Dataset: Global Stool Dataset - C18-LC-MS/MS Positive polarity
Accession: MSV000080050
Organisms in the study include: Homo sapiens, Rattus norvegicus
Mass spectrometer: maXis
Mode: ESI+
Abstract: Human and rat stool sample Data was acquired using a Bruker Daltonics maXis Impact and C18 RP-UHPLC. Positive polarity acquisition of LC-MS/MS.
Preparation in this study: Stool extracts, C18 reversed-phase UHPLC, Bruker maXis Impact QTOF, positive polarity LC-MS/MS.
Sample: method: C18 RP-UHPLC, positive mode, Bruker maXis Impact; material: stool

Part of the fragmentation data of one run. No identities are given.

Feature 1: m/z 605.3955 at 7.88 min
+++, 25-60%: 180.1022; 309.2586; 355.2614; 392.7498; 401.7523; 402.2564; 410.2566; 447.2428. ++++, 60-100%: 392.2473; 401.2522.

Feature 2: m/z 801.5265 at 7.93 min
+, 0-5%: 373.2719; 391.2825; 415.2706; 429.2603; 431.2766. ++, 5-25%: 414.2683. +++, 25-60%: 412.2538; 413.2658. ++++, 60-100%: 411.2510.

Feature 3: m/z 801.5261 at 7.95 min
+, 0-5%: 355.2625; 373.2715; 391.2830; 415.2709; 429.2585; 431.2754. ++, 5-25%: 414.2684. +++, 25-60%: 412.2533. ++++, 60-100%: 411.2503; 413.2654.

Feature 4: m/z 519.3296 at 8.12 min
++, 5-25%: 125.0931; 147.1212; 168.1007; 174.1212; 427.2139; 459.3253; 499.2885. +++, 25-60%: 517.3388; 517.3846. ++++, 60-100%: 519.3356.

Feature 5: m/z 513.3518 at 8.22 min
++, 5-25%: 168.1024; 183.1175; 205.1540; 496.3492; 497.3457; 498.3397. +++, 25-60%: 123.1157; 223.1684. ++++, 60-100%: 511.3391; 513.3518.

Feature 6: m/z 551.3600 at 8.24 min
++, 5-25%: 137.1159; 138.0929; 181.1059; 259.1215; 260.1822; 301.1892; 426.2750. +++, 25-60%: 259.1806. ++++, 60-100%: 136.1124; 180.1017.

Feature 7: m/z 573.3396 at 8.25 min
++, 5-25%: 166.0799; 168.1020; 281.1612; 287.2001; 325.1431; 448.2501. +++, 25-60%: 316.1686; 327.1662. ++++, 60-100%: 202.0814; 315.1698.

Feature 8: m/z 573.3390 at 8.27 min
++, 5-25%: 313.1491; 316.1715; 563.2584; 571.3289; 571.3671. +++, 25-60%: 146.0594; 315.1675; 327.1629; 573.3329. ++++, 60-100%: 202.0847.

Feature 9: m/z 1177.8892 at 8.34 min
+, 0-5%: 393.2998; 767.5834. ++, 5-25%: 339.2689; 359.2859; 376.2931; 785.5950; 786.5979. +++, 25-60%: 358.2837; 375.2902. ++++, 60-100%: 357.2823.

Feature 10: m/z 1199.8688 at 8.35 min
+, 0-5%: 413.2665; 414.2685; 417.2880; 434.2951; 809.5823. ++, 5-25%: 433.2933; 807.5724; 808.5772. +++, 25-60%: 416.2854. ++++, 60-100%: 415.2828.

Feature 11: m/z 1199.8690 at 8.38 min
+, 0-5%: 417.2875; 434.2946; 809.5798. ++, 5-25%: 413.2664; 414.2683; 433.2914; 807.5746; 808.5778. +++, 25-60%: 416.2852. ++++, 60-100%: 415.2826.

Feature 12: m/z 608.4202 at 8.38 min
++, 5-25%: 355.2615; 410.2577; 448.2450; 465.2534. +++, 25-60%: 358.2809; 429.2314; 431.2467; 447.2423; 449.2564. ++++, 60-100%: 357.2786.

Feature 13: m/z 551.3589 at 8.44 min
+, 0-5%: 126.0903; 137.1166; 260.1822; 301.1886; 305.1859. ++, 5-25%: 181.1036; 259.1804; 426.2750. +++, 25-60%: 136.1114. ++++, 60-100%: 180.1016.

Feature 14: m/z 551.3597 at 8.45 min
+, 0-5%: 124.0758; 137.1150; 260.1836; 301.1908; 305.1855. ++, 5-25%: 181.1052; 259.1799; 426.2755. +++, 25-60%: 136.1122. ++++, 60-100%: 180.1018.

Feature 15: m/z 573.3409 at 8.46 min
++, 5-25%: 203.0871; 281.1627; 316.1713; 571.3476. +++, 25-60%: 146.0565; 148.0738; 327.1675; 573.3414. ++++, 60-100%: 202.0839; 315.1665.

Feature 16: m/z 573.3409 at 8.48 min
++, 5-25%: 146.0565; 148.0735; 203.0857; 316.1732; 357.2830; 571.3646. +++, 25-60%: 327.1661; 573.3403. ++++, 60-100%: 202.0838; 315.1681.

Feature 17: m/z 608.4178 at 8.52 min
++, 5-25%: 119.0865; 195.1401; 301.1522; 358.2807; 431.2458; 447.2389; 448.2408; 449.2564; 467.2646. ++++, 60-100%: 357.2777.

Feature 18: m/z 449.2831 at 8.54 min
++, 5-25%: 151.0728; 203.1442; 251.1062; 313.2065; 355.2640; 385.6874; 410.3062; 447.2653. +++, 25-60%: 357.2719. ++++, 60-100%: 449.2857.

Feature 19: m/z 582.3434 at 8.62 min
++, 5-25%: 166.0869; 175.0567; 193.0715; 356.2663. +++, 25-60%: 162.0540; 174.0557; 439.3311. ++++, 60-100%: 146.0592; 192.0647; 355.2625.

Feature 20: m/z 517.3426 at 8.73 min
++, 5-25%: 139.0487; 144.0875; 243.1105; 384.3145; 424.1796; 430.3392. +++, 25-60%: 279.1677; 515.3259; 515.3643. ++++, 60-100%: 517.3477.

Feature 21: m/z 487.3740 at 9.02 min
++, 5-25%: 115.0393; 119.0862; 175.1456; 355.2537; 426.3183; 451.2847; 467.3251; 469.2896; 485.3338. ++++, 60-100%: 487.3739.

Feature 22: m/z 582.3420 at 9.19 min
++, 5-25%: 135.1188; 146.0603; 163.0569; 191.0526; 209.0613; 308.1675; 357.2709. +++, 25-60%: 190.0490; 208.0607. ++++, 60-100%: 162.0544.

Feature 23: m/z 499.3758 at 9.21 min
++, 5-25%: 104.1097; 119.0814; 255.1181; 337.2696; 415.3164; 469.3693; 496.3322; 497.3572. +++, 25-60%: 184.0722. ++++, 60-100%: 499.3748.

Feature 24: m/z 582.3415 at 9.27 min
++, 5-25%: 163.0562; 191.0518; 203.1386; 209.0677; 215.1786; 343.2245; 357.2763. +++, 25-60%: 190.0498. ++++, 60-100%: 162.0542; 208.0597.

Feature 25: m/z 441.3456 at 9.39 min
++, 5-25%: 91.0517; 149.1361; 151.0794; 159.1186; 161.1350; 163.1477; 165.0927; 180.1021; 423.3610. ++++, 60-100%: 441.3453.

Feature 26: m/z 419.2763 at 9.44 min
++, 5-25%: 93.0720; 123.1180; 133.1014; 137.0586; 177.1651; 273.2283; 295.1430; 301.8768; 317.2376. ++++, 60-100%: 419.2730.

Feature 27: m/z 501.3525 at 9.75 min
++, 5-25%: 133.0977; 199.1534; 267.2179; 337.2693; 343.1203; 347.2574; 481.3803; 499.4402. +++, 25-60%: 499.3712. ++++, 60-100%: 501.3550.

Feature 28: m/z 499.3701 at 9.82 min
++, 5-25%: 135.0812; 174.0213; 183.1126; 187.1504; 242.1661; 327.2893; 445.3486; 471.3959; 497.3619. ++++, 60-100%: 499.3706.

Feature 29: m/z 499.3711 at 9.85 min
++, 5-25%: 135.1171; 165.0491; 291.2350; 327.2945; 415.2519; 433.2591; 451.2740; 469.3616. +++, 25-60%: 497.3605. ++++, 60-100%: 499.3714.

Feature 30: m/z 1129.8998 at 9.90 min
+, 0-5%: 149.1320; 195.1372; 249.1841; 263.1997; 323.2723; 342.2866; 361.2995. ++, 5-25%: 341.2835; 360.2973. ++++, 60-100%: 359.2950.

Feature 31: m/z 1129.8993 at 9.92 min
+, 0-5%: 149.1316; 177.1624; 195.1368; 245.2251; 323.2715; 342.2866; 361.2986. ++, 5-25%: 341.2830. +++, 25-60%: 360.2973. ++++, 60-100%: 359.2944.

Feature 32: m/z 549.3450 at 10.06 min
+, 0-5%: 199.1209; 259.1688; 297.1717; 415.2458; 529.3704. ++, 5-25%: 180.1032; 229.1688; 258.1692; 289.1750. ++++, 60-100%: 257.1642.

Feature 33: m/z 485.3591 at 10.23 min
++, 5-25%: 123.0481; 125.8367; 155.0065; 173.0950; 203.1423; 234.1997; 447.3372; 457.3163; 482.3672. ++++, 60-100%: 485.3578.

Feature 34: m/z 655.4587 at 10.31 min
++, 5-25%: 335.1776; 338.1845; 351.2535; 352.2538; 356.1959; 357.2010; 371.1906; 373.2053. ++++, 60-100%: 337.1815; 355.1915.

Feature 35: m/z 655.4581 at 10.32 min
++, 5-25%: 147.0663; 335.1657; 336.1769; 338.1829; 351.2467; 356.1939; 357.1995; 371.1837. ++++, 60-100%: 337.1809; 355.1921.

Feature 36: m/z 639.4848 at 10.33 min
++, 5-25%: 323.2556; 337.2745; 358.2311; 359.2291; 639.4874. +++, 25-60%: 321.2104; 340.2293; 375.2412. ++++, 60-100%: 339.2219; 357.2306.

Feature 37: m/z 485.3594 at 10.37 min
+, 0-5%: 163.0989; 165.0914; 483.3275. ++, 5-25%: 151.1109; 173.0961; 203.1801; 321.2743; 322.2795; 339.2181. ++++, 60-100%: 485.3568.

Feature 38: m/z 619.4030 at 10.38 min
++, 5-25%: 393.9686; 413.9717; 415.9757; 455.9825. +++, 25-60%: 321.2388; 477.9904; 558.0166. ++++, 60-100%: 323.2530; 540.0074; 619.4020.

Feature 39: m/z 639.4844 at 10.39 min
++, 5-25%: 165.0937; 327.2296; 340.2250; 375.2398. +++, 25-60%: 301.1345; 321.2151; 358.2314; 639.4775. ++++, 60-100%: 339.2175; 357.2291.

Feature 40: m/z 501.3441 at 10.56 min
++, 5-25%: 123.1215; 147.1162; 152.2013; 259.2409; 393.1795; 483.3269; 485.3088; 499.3851. +++, 25-60%: 139.0476. ++++, 60-100%: 501.3468.

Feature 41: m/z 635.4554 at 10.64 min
++, 5-25%: 335.1286; 338.2092; 339.2043; 356.2211; 374.2274. +++, 25-60%: 321.2397; 337.2077; 373.2269; 635.4481. ++++, 60-100%: 355.2159.

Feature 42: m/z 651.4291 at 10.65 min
++, 5-25%: 321.2405; 350.2680; 354.1820; 355.1790; 369.1911; 373.1895; 651.4308. +++, 25-60%: 353.1767; 372.1919. ++++, 60-100%: 371.1879.

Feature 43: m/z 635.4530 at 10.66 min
++, 5-25%: 322.2432; 335.1228; 335.1970; 337.2733; 356.2220. +++, 25-60%: 337.2063; 373.2241; 635.4584. ++++, 60-100%: 321.2394; 355.2162.

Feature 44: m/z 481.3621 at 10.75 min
++, 5-25%: 137.1001; 163.1409; 179.0895; 201.1651; 217.1198; 219.1398; 221.1497; 387.3010. +++, 25-60%: 481.3661. ++++, 60-100%: 165.0905.

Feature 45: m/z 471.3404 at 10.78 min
++, 5-25%: 149.0712; 158.9370; 161.1297; 193.1531; 313.1785; 321.2793; 339.2751; 377.2387. ++++, 60-100%: 469.3404; 471.3432.

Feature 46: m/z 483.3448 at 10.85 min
++, 5-25%: 140.0788; 162.1331; 187.1463; 283.1542; 317.2800; 319.2617; 397.2740; 429.3417. +++, 25-60%: 481.3586. ++++, 60-100%: 483.3461.

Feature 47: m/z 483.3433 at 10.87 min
++, 5-25%: 133.0998; 163.1470; 175.1436; 191.0649; 320.2681; 397.2757; 463.3294. +++, 25-60%: 319.2598; 481.3680. ++++, 60-100%: 483.3433.

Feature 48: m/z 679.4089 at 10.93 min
++, 5-25%: 120.0796; 212.2368; 267.1309; 285.2428; 413.2819; 677.4410; 679.4034. +++, 25-60%: 385.2891; 395.2717. ++++, 60-100%: 284.2399.

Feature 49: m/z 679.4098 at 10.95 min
++, 5-25%: 221.1310; 249.1262; 267.1322; 285.2417; 395.2743; 413.2808; 542.3395. +++, 25-60%: 120.0811; 385.2881. ++++, 60-100%: 284.2399.

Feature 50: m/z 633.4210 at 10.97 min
++, 5-25%: 107.0836; 189.0945; 219.1342; 337.2728; 355.2212; 397.2061; 453.1980; 494.4220; 575.4236. ++++, 60-100%: 633.4221.

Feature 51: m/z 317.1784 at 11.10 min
++, 5-25%: 115.9790; 117.0720; 128.9883; 162.9869; 168.0992; 215.0773; 220.1293; 252.1087; 302.7405. ++++, 60-100%: 317.1783.

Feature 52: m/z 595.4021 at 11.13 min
+, 0-5%: 315.1912; 337.1975; 344.1730. ++, 5-25%: 319.1843; 336.1905; 345.1735; 470.2664. +++, 25-60%: 318.1817. ++++, 60-100%: 317.1780; 335.1874.

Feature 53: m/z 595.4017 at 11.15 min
+, 0-5%: 337.1981; 593.3325. ++, 5-25%: 180.1033; 319.1841; 336.1945; 345.1790; 470.2645. +++, 25-60%: 318.1828; 335.1891. ++++, 60-100%: 317.1789.

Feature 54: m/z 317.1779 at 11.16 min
++, 5-25%: 97.9662; 140.0457; 147.1240; 149.0579; 165.1694; 177.1066; 185.1301; 315.1783. +++, 25-60%: 110.9754. ++++, 60-100%: 317.1768.

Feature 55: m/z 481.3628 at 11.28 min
++, 5-25%: 109.1038; 143.0720; 179.0671; 191.1081; 261.1889; 312.2317; 321.2787. +++, 25-60%: 140.0698. ++++, 60-100%: 165.0904; 481.3663.

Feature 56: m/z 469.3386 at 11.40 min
++, 5-25%: 140.0680; 141.0804; 225.1658; 321.2098; 385.2740; 412.6977; 419.2327; 436.4674; 451.3316. ++++, 60-100%: 469.3442.

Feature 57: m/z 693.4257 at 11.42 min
++, 5-25%: 120.0806; 221.1302; 267.1342; 299.2570; 383.2633; 399.3059; 427.2997; 693.4213. +++, 25-60%: 409.2873. ++++, 60-100%: 298.2545.

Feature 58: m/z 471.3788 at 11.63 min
++, 5-25%: 140.0692; 142.9444; 164.1513; 185.0084; 285.1611; 285.6982; 333.2449; 415.2694; 467.0246. ++++, 60-100%: 471.3815.

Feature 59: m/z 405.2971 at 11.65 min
++, 5-25%: 124.0383; 140.0667; 163.1550; 172.1252; 250.0361; 250.1272; 252.1622; 317.1914; 339.2144. ++++, 60-100%: 405.2983.

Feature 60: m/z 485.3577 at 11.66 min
++, 5-25%: 123.1239; 174.9874; 231.0584; 322.2788; 335.2675; 352.2448; 482.3737. +++, 25-60%: 321.2705; 483.3755. ++++, 60-100%: 485.3580.

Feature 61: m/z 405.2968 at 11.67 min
++, 5-25%: 124.0383; 140.1020; 147.1165; 149.0177; 190.0438; 196.0115; 222.1154; 274.9093; 284.3052. ++++, 60-100%: 405.2945.

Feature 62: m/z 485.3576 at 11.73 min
++, 5-25%: 145.1031; 165.0896; 186.1889; 208.0747; 355.1120; 482.3641. +++, 25-60%: 321.2762; 322.2803. ++++, 60-100%: 483.3780; 485.3572.

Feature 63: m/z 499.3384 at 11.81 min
+, 0-5%: 97.0976; 121.1014; 177.1980; 319.2319; 376.6840; 482.3179. ++, 5-25%: 109.1028; 140.0700; 481.3200. ++++, 60-100%: 499.3397.

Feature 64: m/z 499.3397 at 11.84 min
++, 5-25%: 140.0716; 155.0073; 159.1159; 189.1694; 203.1811; 222.1899; 247.1751; 381.3560; 497.2637. ++++, 60-100%: 499.3418.

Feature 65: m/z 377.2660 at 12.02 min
++, 5-25%: 113.0593; 153.0239; 191.9974; 194.0354; 295.2624; 336.1756; 353.1786. +++, 25-60%: 267.0882; 335.1651. ++++, 60-100%: 377.2661.

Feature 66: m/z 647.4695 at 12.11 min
++, 5-25%: 127.8830; 155.0073; 157.0981; 158.0962; 207.0356; 301.7802; 336.0986; 401.3211; 485.3593. ++++, 60-100%: 647.4713.

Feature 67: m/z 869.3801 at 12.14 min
++, 5-25%: 169.0880; 219.0648; 307.1176; 331.1791; 395.1570; 427.1635; 455.1849; 483.3909; 485.3618. ++++, 60-100%: 869.3793.

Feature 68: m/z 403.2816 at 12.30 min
+, 0-5%: 138.0640; 139.0619. ++, 5-25%: 109.0639; 151.0738; 163.0750; 178.0954; 191.1053; 403.2805. +++, 25-60%: 177.0911. ++++, 60-100%: 137.0597.

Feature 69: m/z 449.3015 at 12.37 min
++, 5-25%: 140.0658; 149.0251; 149.0989; 163.1104; 165.0910; 191.1043; 299.2289. +++, 25-60%: 447.2983. ++++, 60-100%: 151.0734; 449.3003.

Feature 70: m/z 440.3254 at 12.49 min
++, 5-25%: 97.1028; 133.0980; 135.1137; 147.1180; 163.1474; 190.1303; 203.1694; 287.2666. +++, 25-60%: 158.0325. ++++, 60-100%: 440.3261.

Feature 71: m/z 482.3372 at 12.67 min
++, 5-25%: 165.0914; 186.0647; 187.0735; 205.0875; 266.9401; 307.9998; 320.2632; 480.3581. +++, 25-60%: 319.2602. ++++, 60-100%: 482.3371.

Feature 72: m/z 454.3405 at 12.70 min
++, 5-25%: 137.1291; 213.0849; 214.0975; 245.1885; 255.2051; 305.2762; 306.2848; 343.1832; 436.3469. ++++, 60-100%: 454.3385.

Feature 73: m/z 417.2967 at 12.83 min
++, 5-25%: 152.0797; 184.8882; 192.1108; 250.1278; 256.2191; 263.2474; 415.2739; 417.2972. +++, 25-60%: 191.1070. ++++, 60-100%: 151.0755.

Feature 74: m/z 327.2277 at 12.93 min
++, 5-25%: 105.0698; 117.9632; 143.8750; 149.1317; 215.8947; 233.8913; 243.0543; 325.2094. +++, 25-60%: 135.0822. ++++, 60-100%: 327.2261.

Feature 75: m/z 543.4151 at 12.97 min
++, 5-25%: 120.0514; 151.0434; 240.0054; 297.2217; 301.1509; 386.3938; 409.7599; 419.2237; 541.3850. ++++, 60-100%: 543.4214.

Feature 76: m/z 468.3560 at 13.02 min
+, 0-5%: 109.1074; 427.3822. ++, 5-25%: 159.1172; 165.0864; 186.0619; 190.1068; 305.2822; 341.0316; 466.3755. ++++, 60-100%: 468.3566.

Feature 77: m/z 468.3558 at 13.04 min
+, 0-5%: 155.0044; 175.1529; 187.0652; 204.0701; 331.1816; 337.1661; 465.3499. ++, 5-25%: 186.0656; 305.2761. ++++, 60-100%: 468.3545.

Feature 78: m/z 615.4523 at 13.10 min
++, 5-25%: 133.0841; 186.1444; 187.0819; 328.2179; 339.2459; 369.1668; 417.0522; 491.2870. +++, 25-60%: 337.2301. ++++, 60-100%: 615.4551.

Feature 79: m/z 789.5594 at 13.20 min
+, 0-5%: 184.0712; 226.1318; 351.2079; 416.3414; 582.4291. ++, 5-25%: 397.2769; 398.2725; 415.2758; 787.5485. ++++, 60-100%: 789.5605.

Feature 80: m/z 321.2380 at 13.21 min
+++, 25-60%: 176.0083; 189.1781; 303.2408; 309.0977. ++++, 60-100%: 135.1217; 172.1205; 175.1497; 181.1267; 319.1500; 321.2390.

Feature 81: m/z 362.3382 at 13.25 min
++, 5-25%: 93.0688; 95.0830; 105.0285; 109.1001; 128.1070; 145.1023; 154.1221; 196.1693; 222.1811. ++++, 60-100%: 362.3383.

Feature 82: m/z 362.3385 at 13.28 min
++, 5-25%: 95.0835; 107.0807; 121.0990; 128.1092; 140.1036; 145.1000; 154.1218; 166.1261; 306.2726. ++++, 60-100%: 362.3387.

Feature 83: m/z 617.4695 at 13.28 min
++, 5-25%: 335.2068; 339.2508; 351.2513; 423.2398; 539.9954; 597.4309; 614.4482. +++, 25-60%: 337.2327; 615.4597. ++++, 60-100%: 617.4724.

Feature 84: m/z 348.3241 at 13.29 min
+, 0-5%: 224.2077; 282.2296. ++, 5-25%: 112.0764; 137.1315; 138.0928; 139.0922; 166.1196; 261.1873; 292.2769. ++++, 60-100%: 348.3216.

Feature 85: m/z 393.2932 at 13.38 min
++, 5-25%: 130.0422; 150.0235; 181.0525; 199.0003; 281.1730; 323.2016; 349.2355; 351.1913. +++, 25-60%: 393.2978. ++++, 60-100%: 149.0218.

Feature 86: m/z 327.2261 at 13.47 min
++, 5-25%: 126.9685; 215.8898; 216.8894; 233.8958; 238.8807; 251.9171; 325.1621; 325.2145; 325.3312. ++++, 60-100%: 327.2256.

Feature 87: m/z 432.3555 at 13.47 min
++, 5-25%: 95.0879; 135.0774; 152.0801; 177.0882; 189.0875; 192.1067; 205.1185. +++, 25-60%: 151.0735; 164.0801. ++++, 60-100%: 191.1038.

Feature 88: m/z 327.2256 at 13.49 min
++, 5-25%: 165.1172; 192.8650; 202.9015; 220.8623; 232.8589; 238.8809; 258.8833; 285.2824; 325.2100. ++++, 60-100%: 327.2254.

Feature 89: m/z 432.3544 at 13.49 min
++, 5-25%: 152.0800; 163.1109; 165.0852; 177.0886; 189.0896; 192.1072; 205.1193. +++, 25-60%: 151.0731; 164.0800. ++++, 60-100%: 191.1035.

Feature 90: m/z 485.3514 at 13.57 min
++, 5-25%: 97.0984; 131.0864; 207.0559; 208.1040; 269.1659; 327.2262; 442.3850; 468.4637; 483.3540. ++++, 60-100%: 485.3540.

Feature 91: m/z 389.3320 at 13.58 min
++, 5-25%: 107.0811; 109.1001; 149.1011; 161.1251; 185.0415; 267.1966; 313.1382; 348.1457. +++, 25-60%: 389.3335. ++++, 60-100%: 149.0210.

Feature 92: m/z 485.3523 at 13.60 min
+, 0-5%: 130.0620; 219.1694; 255.0622; 265.1244; 438.3155; 441.3548. ++, 5-25%: 219.0605; 374.3452; 463.3879. ++++, 60-100%: 485.3526.

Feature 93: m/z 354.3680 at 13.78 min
++, 5-25%: 136.1246; 155.1735; 181.1226; 226.2158; 285.2847; 312.3118; 313.2111; 314.1939. ++++, 60-100%: 284.2902; 354.3664.

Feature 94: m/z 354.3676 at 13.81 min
+, 0-5%: 179.0313; 215.1094; 227.9689; 228.1490; 259.0517; 284.2515. ++, 5-25%: 284.3520; 285.2884. +++, 25-60%: 284.2904. ++++, 60-100%: 354.3681.

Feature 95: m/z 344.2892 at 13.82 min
++, 5-25%: 119.0328; 121.0560; 129.0662; 133.0850; 171.0191; 238.0111; 314.2303; 316.7710; 329.2601. ++++, 60-100%: 344.2894.

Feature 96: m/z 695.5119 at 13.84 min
++, 5-25%: 159.1216; 233.1676; 320.2279; 321.2383; 395.2618; 628.3272; 692.4702; 693.0964; 693.4994. ++++, 60-100%: 695.5114.

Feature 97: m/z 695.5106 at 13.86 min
++, 5-25%: 132.1008; 149.1153; 321.2300; 347.1150; 355.2574; 395.2451; 437.2364; 665.1286. +++, 25-60%: 693.4973. ++++, 60-100%: 695.5131.

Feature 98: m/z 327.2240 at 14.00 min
++, 5-25%: 186.2195; 192.8710; 204.8631; 215.8868; 220.8611; 222.8576; 233.8988; 243.8794; 325.2139. ++++, 60-100%: 327.2230.

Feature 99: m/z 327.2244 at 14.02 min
++, 5-25%: 115.9615; 192.8721; 202.8554; 212.8724; 229.8848; 230.8689; 243.8779; 245.8768; 256.8757. ++++, 60-100%: 327.2242.

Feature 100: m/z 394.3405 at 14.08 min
+, 0-5%: 106.0639; 133.0854; 135.0974; 322.2481; 323.2545; 324.2566. ++, 5-25%: 134.0946. ++++, 60-100%: 394.3416.

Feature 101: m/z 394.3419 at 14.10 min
+, 0-5%: 106.0644; 135.0970; 322.2483; 323.2548; 324.2605. ++, 5-25%: 134.0947. ++++, 60-100%: 394.3420.

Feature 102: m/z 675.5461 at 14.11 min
++, 5-25%: 135.1150; 149.1305; 163.1466; 247.1645; 265.2486; 283.2595; 321.2531; 339.2625. +++, 25-60%: 358.2778. ++++, 60-100%: 357.2745.

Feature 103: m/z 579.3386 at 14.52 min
++, 5-25%: 108.0538; 190.0410; 243.0914; 340.6529; 341.1300; 533.3389; 576.3738; 577.3763; 577.4499. ++++, 60-100%: 579.3406.

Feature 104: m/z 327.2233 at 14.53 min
++, 5-25%: 202.8634; 204.8643; 210.8808; 228.8928; 233.8976; 235.8910; 243.8896. +++, 25-60%: 215.8863; 325.2093. ++++, 60-100%: 327.2218.

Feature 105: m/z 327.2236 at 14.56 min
++, 5-25%: 115.9633; 186.2159; 192.8669; 215.8873; 220.8571; 235.8896; 243.8844; 261.8915; 325.2091. ++++, 60-100%: 327.2242.

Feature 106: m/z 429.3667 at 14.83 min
++, 5-25%: 135.0804; 136.0849; 137.0890; 177.0925; 205.1190; 219.1337; 427.3311; 429.3651. +++, 25-60%: 149.0925. ++++, 60-100%: 165.0891.

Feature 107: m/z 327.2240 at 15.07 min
++, 5-25%: 210.8791; 215.8854; 216.8908; 217.8798; 230.8685; 234.8963; 235.8927; 325.2041. +++, 25-60%: 233.8963. ++++, 60-100%: 327.2233.

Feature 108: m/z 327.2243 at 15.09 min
++, 5-25%: 192.8695; 202.8632; 215.8875; 217.8756; 230.8530; 233.8975; 238.8702; 245.8648; 261.8895. ++++, 60-100%: 327.2235.

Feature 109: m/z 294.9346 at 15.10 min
++, 5-25%: 115.9326; 133.9709; 211.9416; 213.9433; 230.9492; 247.9613. +++, 25-60%: 117.9588; 119.9529; 229.9520. ++++, 60-100%: 115.9621.

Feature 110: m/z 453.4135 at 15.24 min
++, 5-25%: 127.1159; 136.1178; 184.9762; 192.1077; 240.2643; 293.1983; 304.0869; 385.1709; 404.8032. ++++, 60-100%: 453.4123.

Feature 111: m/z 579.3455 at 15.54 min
++, 5-25%: 121.1134; 131.0458; 164.9149; 169.0784; 184.8851; 271.1465; 343.1650; 440.2876; 564.9572. ++++, 60-100%: 579.3438.

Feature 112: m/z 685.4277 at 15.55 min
++, 5-25%: 144.0957; 158.9581; 397.0915; 415.1078; 489.0312; 643.5583; 683.0963; 683.4246; 683.8342. ++++, 60-100%: 685.4297.

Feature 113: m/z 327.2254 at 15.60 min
++, 5-25%: 115.9625; 210.8791; 215.8877; 238.8740; 243.8805; 245.8903. +++, 25-60%: 228.8963; 233.8984; 325.2091. ++++, 60-100%: 327.2247.

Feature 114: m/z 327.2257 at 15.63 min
++, 5-25%: 192.8697; 228.8944; 232.8592; 243.8813; 245.8762; 261.8931; 263.8930; 325.2020. +++, 25-60%: 233.9013. ++++, 60-100%: 327.2280.

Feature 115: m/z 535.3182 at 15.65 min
++, 5-25%: 184.9476; 197.0274; 274.9141; 319.7978; 323.1872; 381.8002; 532.3914; 533.3234. +++, 25-60%: 316.7906. ++++, 60-100%: 535.3187.

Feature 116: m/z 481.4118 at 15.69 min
++, 5-25%: 205.1249; 220.2399; 285.2495; 299.1901; 315.2007; 345.2362; 437.2614; 439.1964; 478.3125. ++++, 60-100%: 481.4116.

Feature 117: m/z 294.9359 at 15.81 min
++, 5-25%: 133.9736; 135.9655; 165.1296; 198.0277; 211.9412; 232.9525. +++, 25-60%: 119.9538; 229.9571. ++++, 60-100%: 115.9623; 117.9573.

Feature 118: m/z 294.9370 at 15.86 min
++, 5-25%: 118.9594; 133.9720; 158.9633; 229.9581; 231.9505; 247.9672; 249.9638. +++, 25-60%: 119.9551. ++++, 60-100%: 115.9630; 117.9592.
